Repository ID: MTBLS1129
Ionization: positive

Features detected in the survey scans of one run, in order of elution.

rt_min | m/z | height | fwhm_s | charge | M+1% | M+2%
4.10 | 850.763 | 3.7e4 | 2 | - | - | -
4.10 | 680.017 | 3.6e4 | 2 | - | - | -
4.10 | 569.852 | 3.6e4 | 2 | 2 | 105 | -
4.10 | 677.399 | 3.4e4 | 1 | - | - | -
4.10 | 676.398 | 3.4e4 | 2 | - | - | -
4.10 | 663.408 | 3.3e4 | 1 | - | - | -
4.10 | 659.802 | 3.2e4 | 2 | - | - | -
4.10 | 668.608 | 3.1e4 | 1 | - | - | -
4.10 | 560.345 | 3.1e4 | 3 | 3 | 93 | -
4.10 | 582.853 | 3.1e4 | 2 | - | - | -
4.10 | 560.178 | 3.1e4 | 2 | 3 | 68 | -
4.10 | 679.600 | 3.0e4 | 1 | - | - | -
4.10 | 663.207 | 3.0e4 | 2 | - | - | -
4.10 | 566.509 | 2.8e4 | 1 | - | - | -
4.10 | 839.503 | 2.7e4 | 1 | 2 | 109 | -
4.10 | 583.841 | 2.6e4 | 2 | - | - | -
4.10 | 676.595 | 2.6e4 | 1 | - | - | -
4.10 | 676.196 | 2.4e4 | 1 | - | - | -
4.10 | 842.750 | 2.0e4 | 1 | - | - | -
4.11 | 569.350 | 5.8e4 | 2 | 3 | 137 | -
4.11 | 687.425 | 4.7e4 | 2 | - | - | -
4.11 | 679.225 | 4.7e4 | 2 | - | - | -
4.11 | 569.031 | 4.5e4 | 2 | - | - | -
4.11 | 574.182 | 4.3e4 | 2 | - | - | -
4.11 | 570.685 | 4.1e4 | 2 | - | - | -
4.11 | 692.627 | 3.9e4 | 2 | - | - | -
4.11 | 575.861 | 3.8e4 | 2 | 2 | 112 | -
4.11 | 671.007 | 3.8e4 | 3 | - | - | -
4.11 | 668.808 | 3.7e4 | 2 | - | - | -
4.11 | 688.823 | 3.5e4 | 2 | - | - | -
4.11 | 861.764 | 3.4e4 | 2 | - | - | -
4.11 | 567.682 | 3.4e4 | 2 | 2 | 96 | -
4.11 | 590.025 | 3.2e4 | 2 | - | - | -
4.11 | 672.212 | 3.2e4 | 1 | - | - | -
4.11 | 685.203 | 3.0e4 | 2 | - | - | -
4.11 | 850.509 | 2.7e4 | 2 | - | - | -
4.11 | 864.762 | 2.0e4 | 1 | - | - | -
4.12 | 572.026 | 5.1e4 | 2 | - | - | -
4.12 | 701.433 | 4.6e4 | 2 | - | - | -
4.12 | 696.836 | 4.1e4 | 1 | - | - | -
4.12 | 575.184 | 4.1e4 | 2 | 2 | 77 | -
4.12 | 688.032 | 4.0e4 | 2 | - | - | -
4.12 | 585.191 | 4.0e4 | 2 | - | - | -
4.12 | 696.232 | 3.9e4 | 1 | - | - | -
4.12 | 697.425 | 3.5e4 | 2 | - | - | -
4.12 | 688.619 | 3.4e4 | 2 | - | - | -
4.12 | 680.814 | 3.2e4 | 2 | - | - | -
4.12 | 686.417 | 3.1e4 | 2 | - | - | -
4.12 | 589.859 | 3.0e4 | 2 | 3 | 151 | -
4.12 | 604.868 | 2.9e4 | 2 | - | - | -
4.12 | 681.017 | 2.9e4 | 2 | - | - | -
4.12 | 697.625 | 2.8e4 | 1 | 1 | 72 | -
4.12 | 855.525 | 2.6e4 | 2 | - | - | -
4.12 | 221.138 | 2.6e4 | 5 | - | - | -
4.12 | 695.421 | 2.6e4 | 1 | - | - | -
4.12 | 694.203 | 2.0e4 | 1 | - | - | -
4.12 | 133.083 | 1.7e4 | 2 | - | - | -
4.12 | 595.532 | 6.1e4 | 2 | - | - | -
4.12 | 584.029 | 6.0e4 | 2 | - | - | -
4.12 | 705.239 | 5.7e4 | 2 | - | - | -
4.12 | 588.690 | 5.5e4 | 2 | - | - | -
4.12 | 582.191 | 4.3e4 | 2 | 2 | 102 | -
4.12 | 702.227 | 3.8e4 | 2 | - | - | -
4.12 | 597.365 | 3.6e4 | 1 | 3 | 108 | -
4.12 | 872.770 | 3.1e4 | 2 | - | - | -
4.12 | 584.694 | 2.9e4 | 1 | 3 | 159 | -
4.12 | 884.032 | 2.3e4 | 1 | - | - | -
4.13 | 591.047 | 6.1e4 | 2 | - | - | -
4.13 | 705.441 | 5.8e4 | 2 | - | - | -
4.13 | 595.699 | 4.9e4 | 2 | 3 | 63 | -
4.13 | 589.696 | 4.2e4 | 2 | 2 | 109 | -
4.13 | 591.867 | 3.5e4 | 2 | 3 | 127 | -
4.13 | 595.847 | 3.2e4 | 2 | - | - | -
4.13 | 883.779 | 2.8e4 | 2 | - | - | -
4.13 | 695.223 | 2.7e4 | 1 | - | - | -
4.13 | 704.028 | 2.4e4 | 1 | - | - | -
4.13 | 702.614 | 2.3e4 | 1 | - | - | -
4.13 | 892.054 | 6.1e4 | 2 | 1 | 62 | 76
4.13 | 718.053 | 5.6e4 | 2 | - | - | -
4.13 | 714.246 | 5.4e4 | 2 | - | - | -
4.13 | 714.045 | 5.3e4 | 2 | - | - | -
4.13 | 893.296 | 5.2e4 | 2 | 2 | 139 | -
4.13 | 604.700 | 5.2e4 | 2 | - | - | -
4.13 | 710.432 | 4.8e4 | 3 | - | - | -
4.13 | 597.199 | 4.7e4 | 2 | 2 | 82 | -
4.13 | 714.445 | 4.2e4 | 3 | - | - | -
4.13 | 597.873 | 4.0e4 | 2 | - | - | -
4.13 | 719.043 | 3.9e4 | 2 | - | - | -
4.13 | 612.206 | 3.9e4 | 2 | - | - | -
4.13 | 592.366 | 3.6e4 | 2 | 3 | 103 | -
4.13 | 582.358 | 3.6e4 | 3 | - | - | -
4.13 | 612.037 | 3.1e4 | 2 | - | - | -
4.13 | 727.849 | 3.1e4 | 2 | - | - | -
4.13 | 503.309 | 2.5e4 | 6 | - | - | -
4.13 | 177.111 | 2.2e4 | 6 | - | - | -
4.13 | 722.426 | 2.0e4 | 2 | - | - | -
4.14 | 599.702 | 6.1e4 | 2 | - | - | -
4.14 | 903.060 | 5.9e4 | 2 | 2 | 173 | -
4.14 | 726.858 | 5.7e4 | 2 | - | - | -
4.14 | 605.212 | 5.6e4 | 2 | 3 | 128 | -
